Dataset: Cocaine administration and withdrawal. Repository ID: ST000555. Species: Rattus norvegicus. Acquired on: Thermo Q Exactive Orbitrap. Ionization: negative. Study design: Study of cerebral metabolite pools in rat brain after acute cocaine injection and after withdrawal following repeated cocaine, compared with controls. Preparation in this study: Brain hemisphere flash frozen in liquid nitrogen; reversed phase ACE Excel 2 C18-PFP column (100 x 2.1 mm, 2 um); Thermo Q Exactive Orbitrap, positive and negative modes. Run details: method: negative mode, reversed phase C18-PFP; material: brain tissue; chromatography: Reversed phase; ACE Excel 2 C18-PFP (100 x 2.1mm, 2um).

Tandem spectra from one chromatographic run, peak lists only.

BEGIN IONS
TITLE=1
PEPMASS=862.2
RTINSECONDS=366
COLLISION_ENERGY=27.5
784.6 100
725.4 83
699.5 28
726.5 24
785.5 22
798.4 8
784.0 8
769.4 7
700.6 6
799.4 3
770.5 3
727.7 2
782.7 1
END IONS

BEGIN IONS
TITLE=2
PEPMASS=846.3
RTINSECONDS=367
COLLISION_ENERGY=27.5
784.5 100
725.5 90
699.4 37
726.5 19
769.5 12
770.6 3
END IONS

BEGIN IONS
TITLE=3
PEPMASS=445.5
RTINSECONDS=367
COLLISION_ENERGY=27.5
313.3 100
415.3 31
314.3 22
427.4 11
416.4 11
191.0 10
428.4 4
331.3 4
295.3 4
192.1 2
END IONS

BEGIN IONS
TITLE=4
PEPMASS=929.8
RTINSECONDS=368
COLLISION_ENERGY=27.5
911.4 100
816.3 84
743.6 73
499.5 61
913.4 59
852.7 56
815.1 55
768.9 42
793.6 38
589.5 36
795.3 36
667.3 33
886.7 32
803.0 30
839.7 26
767.6 25
605.3 24
625.8 24
582.8 24
849.9 21
895.8 20
825.1 19
END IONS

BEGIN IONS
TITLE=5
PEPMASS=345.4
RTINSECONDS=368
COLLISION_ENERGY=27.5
313.2 100
314.3 25
331.2 5
332.4 2
327.3 1
END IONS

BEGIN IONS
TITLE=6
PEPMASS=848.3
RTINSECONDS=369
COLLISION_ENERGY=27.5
725.5 100
784.5 93
726.5 63
785.5 46
699.5 43
700.6 19
769.4 12
727.5 9
770.6 4
447.4 1
END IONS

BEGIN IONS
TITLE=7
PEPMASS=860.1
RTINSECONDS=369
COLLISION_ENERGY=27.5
784.7 100
769.8 78
727.7 54
725.6 50
728.6 42
699.4 36
798.2 27
770.8 24
632.0 18
581.2 13
784.0 13
579.4 13
419.4 12
417.4 12
816.4 12
796.2 10
844.9 9
297.4 9
845.6 8
607.7 7
504.2 7
498.4 6
END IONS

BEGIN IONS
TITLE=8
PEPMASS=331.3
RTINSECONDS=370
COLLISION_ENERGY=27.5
313.3 100
314.3 16
331.3 3
END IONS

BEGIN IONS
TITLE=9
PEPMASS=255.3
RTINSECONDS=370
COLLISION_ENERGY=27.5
255.1 100
237.3 11
236.5 5
211.1 4
238.1 3
110.8 2
212.1 2
228.3 2
239.0 2
240.3 2
210.2 1
192.2 1
223.2 1
197.1 1
185.0 1
152.9 1
END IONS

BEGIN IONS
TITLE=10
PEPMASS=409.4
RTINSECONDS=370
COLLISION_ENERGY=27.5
335.2 100
336.2 26
391.2 12
352.2 6
392.3 4
353.1 4
349.3 4
394.3 2
337.2 1
350.2 1
END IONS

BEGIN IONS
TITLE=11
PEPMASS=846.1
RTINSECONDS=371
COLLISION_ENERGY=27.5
784.5 100
725.5 95
699.5 37
726.6 23
769.5 15
770.5 2
END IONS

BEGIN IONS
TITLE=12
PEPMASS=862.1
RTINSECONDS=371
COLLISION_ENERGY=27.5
784.5 100
725.5 69
726.5 30
699.5 28
785.6 22
700.6 8
769.5 7
798.5 6
770.5 3
727.5 2
799.5 2
END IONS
